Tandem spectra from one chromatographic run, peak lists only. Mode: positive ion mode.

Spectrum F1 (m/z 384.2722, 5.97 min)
strong (>30%): 384.2709 162.9461
medium (5-30%): 375.2663 262.2527 222.0225
weak (<5%): 118.9191 136.9308 184.0757 375.2901 180.9617 264.2660 322.2567

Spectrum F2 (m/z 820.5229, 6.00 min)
strong (>30%): 820.5254
medium (5-30%): 568.5062 761.4531 184.0726 692.5012 751.5746
weak (<5%): 162.9561 185.0781 817.9221 528.5194 186.0804 198.0876 86.1033 679.5244

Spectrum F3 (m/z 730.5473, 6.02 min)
strong (>30%): 184.0739
medium (5-30%): 185.0766

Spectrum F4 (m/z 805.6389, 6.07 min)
strong (>30%): 184.0733

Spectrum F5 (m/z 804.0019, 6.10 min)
strong (>30%): 184.0732
medium (5-30%): 125.0026 185.0777 684.4771

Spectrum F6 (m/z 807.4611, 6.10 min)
strong (>30%): 184.0740 185.0764
medium (5-30%): 805.0104 125.0007

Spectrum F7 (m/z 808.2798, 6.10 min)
strong (>30%): 184.0737
medium (5-30%): 185.0768 125.0006

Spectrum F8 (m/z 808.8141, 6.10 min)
strong (>30%): 184.0739 185.0762
medium (5-30%): 186.0780 806.0101 125.0007

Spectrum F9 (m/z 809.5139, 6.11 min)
strong (>30%): 184.0737 185.0768
medium (5-30%): 186.0784
weak (<5%): 125.0013

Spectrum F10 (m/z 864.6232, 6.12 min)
strong (>30%): 806.5679
medium (5-30%): 184.0729 864.6218

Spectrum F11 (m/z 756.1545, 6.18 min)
strong (>30%): 184.0737
medium (5-30%): 86.0981

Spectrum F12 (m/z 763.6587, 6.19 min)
strong (>30%): 184.0732 758.5671
medium (5-30%): 125.0010 186.0772 496.3434 185.0767 502.3243 166.0625 575.5054 187.0800 184.8554
weak (<5%): 478.3207 419.2530

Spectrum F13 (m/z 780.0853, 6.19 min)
strong (>30%): 759.5728 184.0743 758.5644 760.6119
medium (5-30%): 758.5922 758.5526 760.5789 759.6105

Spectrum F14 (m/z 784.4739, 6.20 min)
strong (>30%): 184.0736
medium (5-30%): 185.0763 186.0778
weak (<5%): 125.0002 782.0759

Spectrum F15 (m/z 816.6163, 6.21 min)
strong (>30%): 758.5665
medium (5-30%): 184.0733

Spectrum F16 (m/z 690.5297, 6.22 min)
strong (>30%): 184.0740 549.4866
medium (5-30%): 124.9989
weak (<5%): 86.0948

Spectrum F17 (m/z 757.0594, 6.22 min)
strong (>30%): 184.0735

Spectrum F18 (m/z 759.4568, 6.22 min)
strong (>30%): 184.0735
medium (5-30%): 185.0761 757.1606 125.0003

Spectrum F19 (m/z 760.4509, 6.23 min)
strong (>30%): 184.0732 185.0760
medium (5-30%): 186.0770
weak (<5%): 758.1650 124.9999

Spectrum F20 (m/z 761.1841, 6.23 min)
strong (>30%): 184.0732
medium (5-30%): 185.0759 186.0773 125.0000

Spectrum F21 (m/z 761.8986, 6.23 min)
strong (>30%): 184.0732 185.0760 186.0772
medium (5-30%): 759.1669 187.0799

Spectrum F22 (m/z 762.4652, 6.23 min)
strong (>30%): 184.0728 185.0759 186.0771
medium (5-30%): 187.0804 124.9997
weak (<5%): 759.5717

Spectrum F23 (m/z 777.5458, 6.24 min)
strong (>30%): 777.5419
medium (5-30%): 502.3315 478.3354 649.4255 575.5109
weak (<5%): 664.2690 775.0875 184.0737 319.1926 737.4312 490.3323 502.3828

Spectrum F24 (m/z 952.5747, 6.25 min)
strong (>30%): 758.5675
medium (5-30%): 184.0728

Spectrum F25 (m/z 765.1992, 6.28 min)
strong (>30%): 623.5016 624.5048

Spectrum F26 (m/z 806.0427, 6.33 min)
strong (>30%): 184.0737 747.4917 784.5820
medium (5-30%): 747.5799 623.5021 786.5861 785.6159 747.5565 785.5800 806.0419 786.6247 185.0774
weak (<5%): 651.5333

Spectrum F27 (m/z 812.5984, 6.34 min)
strong (>30%): 812.5982
medium (5-30%): 627.5344 184.0732 753.4819
weak (<5%): 186.0783 185.0772 341.3087 629.5059 187.0793 124.9996

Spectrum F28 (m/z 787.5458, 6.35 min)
strong (>30%): 184.0747 185.0777
medium (5-30%): 186.0790 784.5809 125.0016

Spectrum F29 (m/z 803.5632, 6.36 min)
strong (>30%): 803.5613
medium (5-30%): 763.4562 504.3543 601.5051 502.3285 184.0745 664.2643 184.0900
weak (<5%): 502.3486 125.0089 503.2991

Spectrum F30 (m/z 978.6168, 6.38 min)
strong (>30%): 784.5835
medium (5-30%): 978.6096 184.0740

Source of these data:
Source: Homo sapiens
Study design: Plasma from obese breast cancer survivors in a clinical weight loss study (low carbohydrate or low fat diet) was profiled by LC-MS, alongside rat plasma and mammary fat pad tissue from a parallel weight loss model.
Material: plasma
Method: QTOF positive mode
Data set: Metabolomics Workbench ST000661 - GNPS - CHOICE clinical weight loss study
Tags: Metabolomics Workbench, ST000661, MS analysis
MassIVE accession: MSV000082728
